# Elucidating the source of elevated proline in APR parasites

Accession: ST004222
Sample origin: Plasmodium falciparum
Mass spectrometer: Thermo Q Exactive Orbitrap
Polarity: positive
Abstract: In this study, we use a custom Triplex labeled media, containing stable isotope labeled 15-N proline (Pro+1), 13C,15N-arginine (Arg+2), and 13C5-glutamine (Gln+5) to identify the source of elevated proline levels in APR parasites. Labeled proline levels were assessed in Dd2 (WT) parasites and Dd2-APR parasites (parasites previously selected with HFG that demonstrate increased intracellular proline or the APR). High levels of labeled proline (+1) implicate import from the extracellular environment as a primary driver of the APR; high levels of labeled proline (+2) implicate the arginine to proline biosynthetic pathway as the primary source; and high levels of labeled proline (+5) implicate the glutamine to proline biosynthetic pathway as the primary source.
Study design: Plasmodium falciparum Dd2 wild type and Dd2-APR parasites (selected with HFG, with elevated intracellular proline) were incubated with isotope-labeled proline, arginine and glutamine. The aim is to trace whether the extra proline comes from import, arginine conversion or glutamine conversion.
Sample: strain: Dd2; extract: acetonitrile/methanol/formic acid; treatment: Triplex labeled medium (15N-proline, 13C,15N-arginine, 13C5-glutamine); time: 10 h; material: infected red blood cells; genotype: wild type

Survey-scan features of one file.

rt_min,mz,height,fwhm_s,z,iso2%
4.96,159.031,9.4e5,96,-,-
4.96,124.087,2.2e6,3,-,-
4.99,100.076,1.3e7,1,-,-
5.00,263.074,7.8e5,7,1,-
5.04,110.020,3.4e6,1,-,-
5.04,124.087,2.2e6,3,-,-
5.04,98.512,2.0e6,1,-,-
5.06,124.087,2.1e6,7,-,-
5.06,77.038,1.0e6,2,-,-
5.07,182.985,3.3e6,2,1,10
5.07,141.959,1.7e6,2,-,-
5.07,138.996,1.0e6,2,-,-
5.07,172.957,9.8e5,2,-,-
5.07,154.990,8.7e5,2,-,-
5.07,113.964,8.5e5,2,-,-
5.07,159.969,8.0e5,2,-,-
5.08,77.038,1.0e6,3,-,-
5.12,83.060,1.0e6,50,-,-
5.14,77.038,9.0e5,6,1,-
5.17,124.087,1.8e6,5,-,-
5.22,651.146,1.8e6,7,-,-
5.24,124.087,1.7e6,3,-,-
5.26,100.076,1.3e7,7,-,-
5.27,182.985,2.0e6,1,-,-
5.27,141.959,1.1e6,1,-,-
5.27,110.020,7.3e5,1,-,-
5.28,205.069,1.1e6,5,1,-
5.31,100.076,1.3e7,1,1,-
5.31,124.087,1.7e6,2,-,-
5.31,77.038,8.2e5,3,-,-
5.32,174.039,4.3e6,3,1,-
5.32,244.079,1.2e6,5,1,-
5.32,155.054,8.8e5,3,1,-
5.34,182.985,1.9e6,1,1,15
5.34,141.959,9.4e5,1,-,-
5.34,110.020,7.9e5,1,-,-
5.35,152.057,6.5e6,5,1,-
5.36,750.544,1.8e6,5,1,-
5.37,752.559,4.7e6,5,1,12
5.38,77.038,8.4e5,4,-,-
5.39,724.528,2.6e6,3,1,-
5.41,768.554,3.4e6,5,1,-
5.42,764.523,1.1e6,4,1,-
5.43,766.539,3.2e6,5,1,-
5.43,770.566,7.1e5,5,1,-
5.43,740.523,4.4e6,5,1,-
5.45,738.507,1.5e6,5,1,-
5.46,326.378,9.9e5,5,1,5
5.47,388.394,9.0e5,5,1,6
5.47,744.554,6.8e6,4,1,-
5.47,746.570,6.6e6,4,1,11
5.47,742.539,3.9e6,5,1,-
5.48,124.087,1.4e6,1,-,-
5.49,360.363,4.7e7,5,1,4
5.49,732.554,7.9e5,5,1,-
5.51,718.539,1.6e7,6,1,11
5.51,577.520,8.8e5,6,1,13
5.51,716.523,6.6e6,5,1,-
5.51,714.507,1.5e6,6,1,-
5.54,91.052,8.8e5,3,-,-
5.55,91.054,2.3e6,5,1,-
5.55,332.331,2.8e8,4,1,3
5.55,83.081,1.3e6,5,-,-
5.55,692.523,9.6e5,5,1,-
5.57,77.038,7.2e5,3,-,-
5.60,304.300,9.0e7,4,1,3
5.60,100.076,1.3e7,9,-,-
5.61,77.038,7.4e5,14,-,-
5.65,124.087,1.4e6,2,1,-
5.65,368.425,8.0e5,9,-,-
5.67,186.222,9.7e5,10,-,-
5.67,100.076,1.3e7,3,-,-
5.67,124.087,1.3e6,2,-,-
5.69,346.311,2.1e6,5,1,-
5.71,110.020,9.8e5,2,-,-
5.71,228.269,8.2e5,5,-,-
5.73,100.076,1.2e7,3,-,-
5.75,124.087,1.4e6,3,-,-
5.75,258.279,1.2e6,5,1,-
5.75,242.284,1.1e6,4,1,-
5.76,302.306,8.6e5,5,1,-
5.76,100.076,1.3e7,7,-,-
5.78,430.390,8.5e5,9,1,6
5.79,138.995,1.2e6,2,1,-
5.79,245.186,7.7e5,6,1,-
5.79,113.964,7.1e5,4,-,-
5.79,98.512,8.6e5,3,-,-
5.79,172.957,8.1e5,3,-,-
5.80,182.985,4.1e6,5,1,-
5.80,141.959,2.1e6,5,1,5
5.80,110.020,1.4e6,3,-,-
5.80,159.969,1.0e6,5,-,-
5.80,348.326,1.5e6,7,-,-
5.80,266.075,1.4e6,5,1,-
5.80,400.379,7.4e5,4,-,-
5.80,112.051,4.3e6,5,1,-
5.80,244.093,1.2e6,5,1,-
5.82,284.331,1.9e6,4,1,2
5.83,214.253,4.2e6,5,1,1
5.83,230.248,1.1e6,5,1,-
5.84,231.171,2.8e6,5,1,-
5.86,100.076,1.2e7,2,-,-
5.86,124.087,1.3e6,2,-,-
5.89,217.155,3.3e6,6,1,-
5.92,365.106,3.4e6,7,1,3
5.92,277.090,2.0e6,5,1,2
5.94,130.159,3.9e7,5,1,-
5.94,131.163,3.3e6,5,1,-
5.94,100.076,1.3e7,3,-,-
5.96,112.051,1.3e6,2,-,-
5.97,203.139,2.0e7,6,1,-
5.97,182.985,3.8e6,1,1,10
5.97,141.959,2.2e6,1,-,-
5.97,138.996,1.1e6,1,-,-
5.97,159.969,1.0e6,1,-,-
5.97,110.020,9.7e5,1,-,-
5.97,228.269,9.3e5,4,1,-
6.00,124.087,1.2e6,4,-,-
6.01,173.108,1.3e6,5,1,-
6.04,100.076,1.3e7,2,-,-
6.07,189.124,1.2e6,5,1,-
6.08,138.996,1.0e6,1,-,-
6.10,100.076,1.3e7,6,-,-
6.13,124.087,1.0e6,4,-,-
6.17,100.076,1.3e7,4,-,-
6.18,144.982,6.0e6,2,1,47
6.18,182.985,3.7e6,2,1,10
6.18,141.959,1.8e6,2,1,-
6.18,159.969,9.4e5,2,-,-
6.18,110.020,8.9e5,1,-,-
6.18,138.996,8.4e5,2,-,-
6.27,100.076,1.3e7,4,-,-
6.29,277.176,1.0e6,5,1,-
6.30,100.076,1.3e7,4,-,-
6.30,144.982,6.0e6,1,1,45
6.30,182.985,4.7e6,1,1,12
6.30,141.959,2.3e6,1,-,-
6.30,159.969,1.2e6,1,-,-
6.30,138.996,1.2e6,1,-,-
6.30,110.020,8.7e5,1,-,-
6.30,113.964,7.3e5,1,-,-
6.30,139.988,7.1e5,1,-,-
6.37,124.087,1.2e6,2,-,-
6.39,124.087,1.1e6,3,-,-
6.40,101.071,1.2e6,15,1,-
6.42,74.096,7.1e5,36,-,-
6.42,182.985,3.5e6,2,1,10
6.42,141.959,1.7e6,2,1,6
6.42,159.969,1.0e6,2,-,-
6.42,138.995,7.3e5,4,-,-
6.44,100.076,1.3e7,1,-,-
6.45,100.076,1.2e7,9,-,-
6.50,188.071,7.5e5,4,1,-
6.51,124.087,8.1e5,1,-,-
6.52,182.985,2.2e6,2,1,11
6.52,141.959,1.1e6,2,-,-
6.54,744.591,1.3e6,4,1,-
6.54,124.087,7.4e5,11,-,-
6.55,788.616,1.1e7,4,1,10
6.55,786.601,8.2e6,4,1,-
6.55,428.374,2.0e6,4,1,-
6.55,784.585,3.2e6,5,1,-
6.57,730.575,8.4e5,4,1,15
6.57,774.601,3.3e6,4,1,12
6.57,783.572,1.4e6,10,-,-
6.57,772.586,1.0e6,4,1,-
6.58,426.358,8.7e5,5,1,-
6.59,760.585,9.1e7,4,1,14
6.59,184.074,1.2e7,8,1,-
6.59,84.508,4.2e6,4,-,-
6.59,782.568,3.1e6,10,-,-
6.59,84.619,1.8e6,3,-,-
6.59,84.507,1.3e6,5,-,-
6.59,125.000,1.1e6,7,-,-
6.59,84.284,1.0e6,2,-,-
6.60,758.570,2.3e7,5,1,-
6.60,780.553,9.0e5,10,1,-
6.62,84.619,1.2e6,3,-,-
6.62,746.570,3.6e6,5,1,-
6.62,748.585,1.4e6,4,1,-
6.62,100.076,1.2e7,6,-,-
6.64,734.570,2.6e7,4,1,11
6.64,732.554,5.2e6,4,1,-
6.64,756.553,3.0e6,6,1,-
6.65,81.617,1.1e6,3,-,-
6.66,720.554,1.6e6,4,1,11
6.66,127.125,9.4e5,1,-,-
6.68,128.131,9.5e6,1,-,-
6.70,173.130,2.0e6,4,-,-
6.70,706.539,1.3e6,4,1,11
6.70,174.137,2.0e7,4,1,-
6.70,128.131,1.2e7,1,1,-
6.70,100.076,1.1e7,5,-,-
6.70,127.125,2.6e6,4,1,2
6.72,218.101,2.6e6,4,1,-
6.75,144.982,1.7e6,3,1,46
6.79,101.071,1.4e6,10,1,-
6.92,100.076,1.1e7,6,-,-
6.95,132.102,1.1e6,5,-,-
6.97,184.074,2.0e6,7,1,-
